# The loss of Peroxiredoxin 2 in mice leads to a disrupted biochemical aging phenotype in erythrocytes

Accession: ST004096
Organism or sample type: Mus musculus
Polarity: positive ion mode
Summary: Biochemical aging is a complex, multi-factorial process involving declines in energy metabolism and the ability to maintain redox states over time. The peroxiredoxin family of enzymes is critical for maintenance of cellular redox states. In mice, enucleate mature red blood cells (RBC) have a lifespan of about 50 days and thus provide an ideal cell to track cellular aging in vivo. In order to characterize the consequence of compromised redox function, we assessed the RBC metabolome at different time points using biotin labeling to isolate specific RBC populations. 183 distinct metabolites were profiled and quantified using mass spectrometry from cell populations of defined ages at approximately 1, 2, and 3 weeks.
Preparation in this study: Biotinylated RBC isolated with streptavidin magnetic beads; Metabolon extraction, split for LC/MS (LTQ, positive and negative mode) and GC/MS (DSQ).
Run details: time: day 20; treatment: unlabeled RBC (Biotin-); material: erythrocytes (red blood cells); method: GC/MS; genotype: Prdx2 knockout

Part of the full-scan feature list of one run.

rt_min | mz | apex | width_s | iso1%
16.77 | 429.9 | 6.7e4 | 2 | -
16.78 | 329.1 | 8.5e4 | 1 | -
16.78 | 248.8 | 7.1e4 | 4 | -
16.78 | 194.1 | 8.0e4 | 1 | -
16.78 | 253.1 | 7.4e4 | 3 | -
16.79 | 251.2 | 9.4e4 | 1 | -
16.79 | 190.5 | 8.2e4 | 1 | -
16.79 | 210.0 | 8.1e4 | 1 | -
16.79 | 146.5 | 1.5e5 | 3 | -
16.79 | 220.7 | 8.6e4 | 2 | -
16.79 | 96.8 | 8.3e4 | 1 | -
16.79 | 134.8 | 8.2e4 | 1 | -
16.79 | 415.1 | 7.5e4 | 4 | -
16.79 | 269.2 | 7.4e4 | 2 | 17
16.81 | 135.2 | 1.5e5 | 1 | 14
16.81 | 265.1 | 1.2e5 | 5 | -
16.82 | 145.4 | 7.4e4 | 2 | -
16.83 | 95.7 | 1.5e5 | 3 | -
16.83 | 326.4 | 6.4e4 | 3 | -
16.84 | 343.1 | 1.5e5 | 4 | -
16.84 | 430.2 | 1.2e5 | 1 | -
16.84 | 283.1 | 1.9e5 | 4 | -
16.84 | 78.0 | 8.3e4 | 1 | -
16.84 | 340.2 | 1.2e5 | 2 | -
16.84 | 190.3 | 8.8e4 | 2 | -
16.85 | 116.9 | 6.6e4 | 4 | -
16.85 | 178.3 | 7.1e4 | 2 | -
16.86 | 325.5 | 7.7e4 | 1 | -
16.86 | 146.1 | 1.1e5 | 2 | -
16.86 | 134.1 | 8.2e4 | 3 | -
16.86 | 161.3 | 7.7e4 | 1 | -
16.86 | 219.1 | 6.7e4 | 1 | -
16.87 | 264.7 | 9.6e4 | 4 | -
16.87 | 190.3 | 9.9e4 | 2 | -
16.87 | 328.1 | 8.0e4 | 3 | -
16.88 | 249.0 | 8.4e4 | 4 | -
16.88 | 401.2 | 7.0e4 | 4 | -
16.88 | 267.9 | 8.8e4 | 1 | -
16.89 | 133.0 | 2.5e5 | 10 | -
16.89 | 192.1 | 1.3e5 | 5 | -
16.89 | 95.7 | 1.0e5 | 1 | -
16.89 | 206.1 | 3.2e5 | 2 | -
16.89 | 77.1 | 8.7e4 | 1 | -
16.89 | 269.1 | 7.7e4 | 4 | -
16.90 | 324.6 | 6.4e4 | 2 | -
16.90 | 204.7 | 1.1e5 | 4 | -
16.91 | 96.4 | 1.3e5 | 2 | -
16.91 | 134.5 | 7.6e4 | 2 | -
16.91 | 340.2 | 1.0e5 | 4 | -
16.91 | 295.2 | 7.5e4 | 5 | -
16.91 | 284.2 | 7.1e4 | 2 | -
16.91 | 103.1 | 1.2e5 | 1 | -
16.92 | 115.1 | 8.3e4 | 2 | -
16.93 | 148.1 | 1.2e5 | 4 | -
16.93 | 135.1 | 1.1e5 | 4 | -
16.93 | 71.9 | 1.0e5 | 7 | -
16.94 | 189.1 | 7.8e4 | 2 | -
16.94 | 96.9 | 7.5e4 | 3 | -
16.94 | 205.7 | 1.4e5 | 2 | -
16.94 | 328.1 | 8.9e4 | 2 | -
16.94 | 354.7 | 7.8e4 | 1 | -
16.94 | 204.1 | 7.1e4 | 5 | -
16.95 | 190.0 | 7.0e4 | 4 | -
16.96 | 279.8 | 8.3e4 | 4 | -
16.97 | 251.0 | 8.9e4 | 5 | -
16.97 | 132.2 | 8.2e4 | 1 | -
16.97 | 206.2 | 2.8e5 | 3 | -
16.97 | 190.5 | 7.5e4 | 3 | -
16.98 | 253.2 | 7.9e4 | 2 | -
16.98 | 339.9 | 6.5e4 | 4 | -
16.99 | 430.2 | 9.5e4 | 4 | -
16.99 | 117.1 | 7.8e4 | 3 | -
16.99 | 284.0 | 7.1e4 | 2 | -
16.99 | 431.1 | 6.9e4 | 3 | -
16.99 | 118.8 | 8.2e4 | 4 | -
17.00 | 221.9 | 7.3e4 | 2 | -
17.00 | 266.1 | 6.4e4 | 2 | -
17.00 | 210.2 | 7.3e4 | 5 | -
17.00 | 253.2 | 7.1e4 | 2 | -
17.00 | 145.2 | 6.6e4 | 3 | -
17.01 | 120.8 | 7.0e4 | 2 | 12
17.01 | 146.2 | 1.1e5 | 6 | -
17.01 | 149.2 | 7.7e4 | 11 | -
17.01 | 194.3 | 7.5e4 | 2 | -
17.02 | 326.1 | 1.0e5 | 1 | -
17.02 | 264.7 | 9.5e4 | 2 | -
17.02 | 163.1 | 6.9e4 | 2 | -
17.03 | 355.2 | 2.1e5 | 5 | -
17.03 | 342.1 | 2.1e5 | 7 | -
17.03 | 340.5 | 1.9e5 | 1 | -
17.03 | 131.2 | 8.1e4 | 5 | -
17.03 | 72.1 | 1.7e5 | 1 | -
17.03 | 103.2 | 8.2e4 | 1 | -
17.04 | 280.2 | 9.1e4 | 3 | -
17.04 | 249.1 | 9.1e4 | 2 | 25
17.04 | 96.8 | 8.0e4 | 3 | -
17.04 | 57.3 | 7.4e4 | 1 | -
17.05 | 190.3 | 1.1e5 | 2 | -
17.05 | 134.3 | 6.9e4 | 1 | -
17.06 | 132.8 | 1.5e5 | 3 | -
17.06 | 177.1 | 1.2e5 | 6 | -
17.06 | 251.1 | 8.8e4 | 1 | -
17.06 | 55.1 | 7.7e4 | 2 | -
17.06 | 338.8 | 7.1e4 | 2 | -
17.06 | 205.6 | 1.6e5 | 2 | -
17.06 | 266.5 | 1.5e5 | 3 | -
17.06 | 415.1 | 1.0e5 | 1 | -
17.07 | 401.2 | 7.6e4 | 3 | -
17.07 | 134.0 | 6.4e4 | 3 | -
17.08 | 280.0 | 1.2e5 | 2 | -
17.08 | 77.1 | 8.7e4 | 6 | -
17.08 | 266.0 | 7.8e4 | 4 | -
17.09 | 145.0 | 6.8e4 | 1 | -
17.09 | 192.1 | 1.3e5 | 10 | -
17.10 | 249.1 | 9.0e4 | 7 | -
17.10 | 134.8 | 7.4e4 | 3 | -
17.10 | 221.2 | 2.0e5 | 2 | -
17.10 | 429.4 | 9.1e4 | 2 | -
17.10 | 223.1 | 6.5e4 | 3 | -
17.11 | 268.3 | 6.4e4 | 3 | -
17.11 | 132.3 | 1.2e5 | 4 | -
17.11 | 145.3 | 7.5e4 | 3 | -
17.11 | 146.5 | 1.1e5 | 2 | -
17.11 | 343.3 | 9.8e4 | 1 | -
17.11 | 119.1 | 7.3e4 | 2 | -
17.12 | 206.0 | 1.9e5 | 2 | -
17.12 | 357.1 | 7.6e4 | 2 | -
17.12 | 125.2 | 6.5e4 | 1 | -
17.12 | 59.2 | 9.7e4 | 3 | -
17.13 | 149.1 | 1.2e5 | 5 | 19
17.14 | 205.8 | 1.8e5 | 3 | -
17.14 | 429.9 | 6.7e4 | 2 | -
17.14 | 205.2 | 1.9e5 | 3 | -
17.14 | 325.1 | 1.8e5 | 10 | -
17.14 | 71.4 | 9.8e4 | 1 | -
17.14 | 204.3 | 9.0e4 | 3 | -
17.14 | 134.9 | 7.5e4 | 2 | -
17.14 | 357.3 | 7.2e4 | 2 | -
17.15 | 280.3 | 1.1e5 | 2 | -
17.15 | 135.2 | 9.2e4 | 3 | -
17.15 | 340.2 | 7.7e4 | 4 | -
17.16 | 343.1 | 1.1e5 | 5 | -
17.16 | 295.0 | 7.4e4 | 3 | -
17.16 | 265.4 | 6.7e4 | 2 | -
17.16 | 96.1 | 2.9e5 | 3 | -
17.16 | 195.1 | 7.1e4 | 2 | -
17.17 | 72.2 | 1.4e5 | 4 | -
17.18 | 356.2 | 7.9e4 | 4 | -
17.18 | 78.1 | 6.4e4 | 3 | -
17.19 | 176.7 | 6.7e4 | 2 | -
17.19 | 264.8 | 6.8e4 | 3 | -
17.20 | 210.3 | 9.9e4 | 2 | -
17.20 | 131.9 | 8.3e4 | 3 | -
17.20 | 248.8 | 8.1e4 | 3 | -
17.20 | 135.1 | 9.3e4 | 1 | -
17.20 | 357.2 | 6.7e4 | 1 | -
17.21 | 205.6 | 1.7e5 | 4 | -
17.21 | 204.6 | 9.1e4 | 5 | -
17.21 | 130.9 | 8.0e4 | 9 | -
17.21 | 132.8 | 1.7e5 | 2 | -
17.21 | 342.2 | 1.4e5 | 2 | -
17.21 | 103.0 | 7.6e4 | 5 | -
17.22 | 96.9 | 8.4e4 | 6 | -
17.22 | 430.2 | 1.2e5 | 1 | -
17.22 | 149.2 | 9.9e4 | 2 | -
17.22 | 356.2 | 9.3e4 | 2 | -
17.22 | 401.1 | 6.9e4 | 3 | -
17.22 | 269.1 | 6.6e4 | 2 | -
17.23 | 75.4 | 1.1e5 | 2 | -
17.23 | 428.8 | 7.6e4 | 3 | -
17.23 | 431.5 | 6.7e4 | 2 | -
17.23 | 103.2 | 9.7e4 | 1 | -
17.23 | 431.1 | 9.2e4 | 2 | -
17.23 | 222.1 | 7.9e4 | 1 | -
17.23 | 163.1 | 7.8e4 | 3 | -
17.23 | 268.0 | 7.5e4 | 2 | -
17.23 | 239.2 | 6.5e4 | 1 | -
17.24 | 283.1 | 2.2e5 | 5 | -
17.25 | 280.7 | 3.0e5 | 1 | -
17.25 | 220.7 | 1.2e5 | 2 | -
17.25 | 178.0 | 7.0e4 | 2 | -
17.25 | 57.1 | 6.8e4 | 2 | -
17.25 | 357.0 | 6.5e4 | 2 | -
17.25 | 222.4 | 8.2e4 | 2 | -
17.25 | 145.2 | 6.7e4 | 4 | -
17.26 | 96.1 | 2.9e5 | 6 | -
17.26 | 132.2 | 7.6e4 | 1 | -
17.26 | 328.1 | 7.1e4 | 2 | -
17.26 | 266.0 | 6.6e4 | 3 | -
17.26 | 340.2 | 8.5e4 | 2 | -
17.26 | 279.4 | 7.0e4 | 2 | -
17.26 | 210.1 | 6.6e4 | 3 | -
17.27 | 280.0 | 8.5e4 | 4 | -
17.27 | 119.2 | 8.0e4 | 3 | -
17.28 | 204.2 | 7.3e4 | 1 | -
17.28 | 249.0 | 1.3e5 | 1 | -
17.28 | 146.3 | 1.1e5 | 3 | -
17.28 | 135.1 | 8.9e4 | 4 | -
17.29 | 72.4 | 1.7e5 | 2 | -
17.29 | 343.0 | 1.4e5 | 4 | -
17.29 | 132.8 | 1.2e5 | 2 | -
17.30 | 205.9 | 2.3e5 | 2 | -
17.30 | 339.7 | 9.9e4 | 2 | -
17.30 | 149.1 | 8.6e4 | 8 | -
17.30 | 430.2 | 9.2e4 | 5 | -
17.30 | 163.2 | 7.7e4 | 1 | -
17.30 | 133.5 | 7.0e4 | 3 | -
17.31 | 204.6 | 1.6e5 | 2 | -
17.32 | 190.1 | 8.3e4 | 1 | -
17.32 | 133.1 | 2.8e5 | 7 | -
17.32 | 431.2 | 6.8e4 | 2 | -
17.33 | 76.8 | 6.9e4 | 2 | -
17.33 | 116.9 | 7.5e4 | 1 | -
17.34 | 148.1 | 1.4e5 | 8 | -
17.35 | 266.3 | 9.6e4 | 2 | -
17.35 | 145.9 | 7.4e4 | 1 | -
17.35 | 251.1 | 7.5e4 | 2 | -
17.37 | 326.0 | 9.9e4 | 2 | -
17.37 | 96.6 | 7.7e4 | 2 | -
17.37 | 132.2 | 7.6e4 | 2 | -
17.37 | 339.1 | 6.9e4 | 2 | -
17.37 | 72.3 | 2.8e5 | 5 | -
17.37 | 119.0 | 1.0e5 | 3 | -
17.37 | 149.2 | 7.0e4 | 2 | -
17.38 | 204.8 | 1.3e5 | 2 | -
17.38 | 268.2 | 6.6e4 | 3 | -
17.38 | 311.6 | 2.0e5 | 2 | -
17.38 | 429.8 | 9.8e4 | 2 | -
17.38 | 189.0 | 6.8e4 | 4 | -
17.38 | 269.1 | 6.6e4 | 1 | -
17.39 | 311.3 | 3.0e5 | 2 | 30
17.39 | 253.1 | 7.1e4 | 3 | -
17.40 | 428.6 | 9.0e4 | 2 | -
17.40 | 115.0 | 6.4e4 | 2 | -
17.40 | 132.8 | 1.6e5 | 2 | -
17.40 | 163.0 | 7.4e4 | 5 | -
17.40 | 145.9 | 7.0e4 | 1 | -
17.40 | 149.1 | 1.1e5 | 2 | -
17.40 | 339.2 | 7.5e4 | 1 | -
17.41 | 295.1 | 6.7e4 | 6 | -
17.42 | 430.2 | 7.6e4 | 6 | -
17.42 | 132.4 | 6.6e4 | 2 | -
17.42 | 326.2 | 9.1e4 | 2 | -
17.43 | 146.4 | 1.1e5 | 1 | -
17.43 | 197.2 | 6.9e4 | 2 | -
17.43 | 340.7 | 2.4e5 | 1 | -
17.43 | 205.9 | 1.3e5 | 2 | -
17.44 | 401.1 | 7.7e4 | 2 | -
17.44 | 222.3 | 6.7e4 | 5 | -
17.44 | 97.2 | 6.7e4 | 1 | -
17.44 | 324.8 | 1.3e5 | 2 | -
17.45 | 149.1 | 7.4e4 | 3 | -
17.45 | 431.2 | 7.0e4 | 4 | 19
17.46 | 77.1 | 1.0e5 | 3 | -
17.46 | 57.1 | 7.7e4 | 2 | -
17.46 | 220.5 | 8.5e4 | 3 | -
17.47 | 280.5 | 2.2e5 | 2 | -
17.47 | 96.5 | 1.0e5 | 2 | -
17.47 | 204.0 | 9.0e4 | 2 | -
17.47 | 176.3 | 8.4e4 | 2 | -
17.48 | 192.0 | 1.3e5 | 3 | -
17.48 | 251.2 | 8.3e4 | 1 | -
17.48 | 489.3 | 7.2e4 | 2 | -
17.49 | 161.1 | 9.3e4 | 1 | -
17.49 | 357.2 | 7.1e4 | 2 | -
17.49 | 194.2 | 9.1e4 | 1 | -
17.50 | 177.1 | 1.2e5 | 4 | -
17.50 | 339.9 | 9.1e4 | 3 | -
17.50 | 118.9 | 1.0e5 | 6 | -
17.51 | 311.1 | 6.7e4 | 1 | -
17.51 | 190.4 | 1.0e5 | 3 | -
17.52 | 356.1 | 8.8e4 | 2 | -
17.52 | 145.9 | 6.6e4 | 2 | -
17.52 | 326.6 | 1.0e5 | 1 | -
17.52 | 195.1 | 7.7e4 | 2 | -
17.52 | 356.9 | 7.0e4 | 1 | -
17.53 | 146.5 | 1.3e5 | 3 | -
17.53 | 95.4 | 7.1e4 | 1 | -
17.53 | 340.3 | 1.0e5 | 4 | -
17.53 | 205.4 | 2.2e5 | 4 | -
17.53 | 55.1 | 9.7e4 | 8 | -
17.53 | 102.8 | 8.7e4 | 3 | -
17.54 | 96.9 | 8.6e4 | 1 | -
17.54 | 204.1 | 7.1e4 | 4 | -
17.54 | 192.0 | 7.1e4 | 2 | -
17.54 | 269.2 | 6.5e4 | 3 | -
17.54 | 132.5 | 2.0e5 | 2 | -
17.54 | 327.9 | 8.7e4 | 1 | -
17.54 | 210.1 | 8.1e4 | 3 | -
17.54 | 219.3 | 6.9e4 | 1 | -
17.54 | 71.1 | 6.9e4 | 2 | -
17.55 | 131.1 | 9.3e4 | 2 | -
17.55 | 329.2 | 7.8e4 | 3 | -
17.56 | 177.1 | 1.1e5 | 1 | -
17.56 | 279.0 | 8.0e4 | 2 | -
17.56 | 72.3 | 2.2e5 | 2 | -
17.56 | 280.2 | 1.2e5 | 4 | -
17.56 | 55.3 | 7.2e4 | 1 | -
17.57 | 415.0 | 1.0e5 | 2 | -
17.57 | 268.1 | 1.0e5 | 1 | -
17.57 | 328.1 | 7.3e4 | 2 | -
17.58 | 355.2 | 1.8e5 | 3 | -
17.58 | 119.0 | 9.0e4 | 2 | -
17.58 | 91.1 | 6.8e4 | 2 | -
17.59 | 95.4 | 1.2e5 | 4 | -
17.59 | 220.6 | 7.9e4 | 1 | -
17.59 | 103.0 | 7.0e4 | 2 | -
17.59 | 132.0 | 6.9e4 | 2 | -
17.60 | 75.0 | 2.2e5 | 4 | -
17.60 | 191.9 | 1.2e5 | 2 | -
17.60 | 221.2 | 2.0e5 | 8 | -
17.60 | 204.8 | 1.1e5 | 3 | -
17.60 | 367.3 | 7.0e4 | 1 | -
17.61 | 197.1 | 8.3e4 | 1 | -
17.61 | 202.9 | 6.7e4 | 2 | -
17.62 | 206.0 | 2.3e5 | 2 | -
17.62 | 340.2 | 9.5e4 | 3 | -
17.62 | 58.9 | 7.8e4 | 3 | -
17.62 | 135.2 | 7.5e4 | 8 | -
17.62 | 203.9 | 7.0e4 | 2 | -
17.63 | 324.9 | 1.5e5 | 2 | -
17.63 | 132.6 | 1.4e5 | 2 | -
17.63 | 295.1 | 7.2e4 | 3 | -
17.63 | 134.6 | 6.7e4 | 2 | -
17.64 | 266.1 | 7.8e4 | 4 | -
17.64 | 355.1 | 1.5e5 | 5 | -
17.64 | 119.0 | 7.9e4 | 3 | -
17.65 | 149.1 | 1.0e5 | 4 | -
17.65 | 338.8 | 6.7e4 | 2 | -
17.65 | 278.9 | 6.4e4 | 2 | -
17.66 | 146.5 | 1.7e5 | 2 | -
17.66 | 356.1 | 9.5e4 | 1 | -
17.66 | 222.1 | 8.6e4 | 2 | -
17.66 | 84.9 | 6.8e4 | 3 | -
17.66 | 57.1 | 1.0e5 | 1 | -
17.66 | 163.1 | 9.2e4 | 1 | -
17.66 | 59.1 | 8.8e4 | 5 | -
17.67 | 340.1 | 7.3e4 | 2 | -
17.67 | 96.7 | 9.1e4 | 2 | -
17.68 | 343.1 | 1.3e5 | 8 | 36
17.68 | 339.5 | 9.3e4 | 3 | -
17.68 | 103.1 | 7.6e4 | 2 | -
17.68 | 204.2 | 7.3e4 | 2 | -
17.68 | 95.4 | 1.1e5 | 2 | -
17.69 | 249.1 | 7.3e4 | 1 | -
17.70 | 205.3 | 1.6e5 | 9 | -
17.70 | 430.2 | 1.1e5 | 3 | -
17.70 | 220.7 | 8.4e4 | 2 | -
17.70 | 78.1 | 7.6e4 | 4 | -
17.70 | 177.1 | 9.0e4 | 3 | -
17.70 | 57.1 | 8.9e4 | 1 | -
17.71 | 135.1 | 1.4e5 | 2 | -
17.71 | 355.3 | 1.1e5 | 2 | -
17.71 | 415.3 | 8.4e4 | 3 | -
17.72 | 223.2 | 6.4e4 | 2 | -
17.72 | 340.1 | 9.7e4 | 1 | -
17.73 | 203.1 | 7.5e4 | 2 | -
17.73 | 249.2 | 6.7e4 | 5 | -
17.73 | 326.1 | 1.0e5 | 8 | -
17.73 | 190.3 | 9.6e4 | 2 | -
17.73 | 149.1 | 9.5e4 | 5 | -
17.74 | 325.9 | 8.8e4 | 1 | -
17.74 | 132.3 | 7.7e4 | 3 | -
17.75 | 355.7 | 6.9e4 | 2 | -
17.75 | 162.1 | 6.6e4 | 1 | -
17.75 | 280.2 | 1.2e5 | 3 | -
17.75 | 95.6 | 7.5e4 | 2 | -
17.75 | 401.2 | 7.5e4 | 4 | -
17.75 | 97.1 | 6.4e4 | 1 | -
17.76 | 311.3 | 8.1e4 | 2 | -
17.76 | 78.1 | 7.1e4 | 2 | -
17.76 | 251.1 | 7.1e4 | 3 | -
17.77 | 205.5 | 1.5e5 | 3 | -
17.77 | 266.1 | 9.9e4 | 3 | -
17.77 | 204.5 | 9.1e4 | 2 | -
17.77 | 119.1 | 8.9e4 | 2 | -
17.77 | 197.1 | 7.5e4 | 1 | -
17.77 | 220.7 | 8.2e4 | 2 | -
17.78 | 55.1 | 1.0e5 | 3 | -
17.78 | 59.0 | 6.6e4 | 2 | -
17.78 | 265.1 | 1.4e5 | 3 | -
17.78 | 313.2 | 6.9e4 | 2 | -
17.79 | 340.0 | 7.7e4 | 2 | -
17.79 | 115.0 | 7.5e4 | 3 | -
17.80 | 149.1 | 1.1e5 | 1 | -
17.80 | 324.6 | 7.9e4 | 2 | -
17.80 | 102.9 | 7.7e4 | 1 | -
17.80 | 248.5 | 7.4e4 | 2 | -
17.80 | 71.4 | 9.4e4 | 2 | -
17.80 | 431.2 | 8.6e4 | 1 | -
17.80 | 339.4 | 6.4e4 | 3 | -
17.81 | 250.9 | 9.6e4 | 3 | -
17.81 | 179.0 | 8.0e4 | 1 | -
17.81 | 131.4 | 7.6e4 | 1 | -
17.81 | 266.5 | 7.1e4 | 2 | -
17.81 | 278.5 | 7.6e4 | 2 | -
17.82 | 340.3 | 7.9e4 | 4 | -
17.82 | 339.0 | 6.4e4 | 2 | -
17.82 | 190.7 | 1.4e5 | 2 | -
17.82 | 146.3 | 1.2e5 | 3 | -
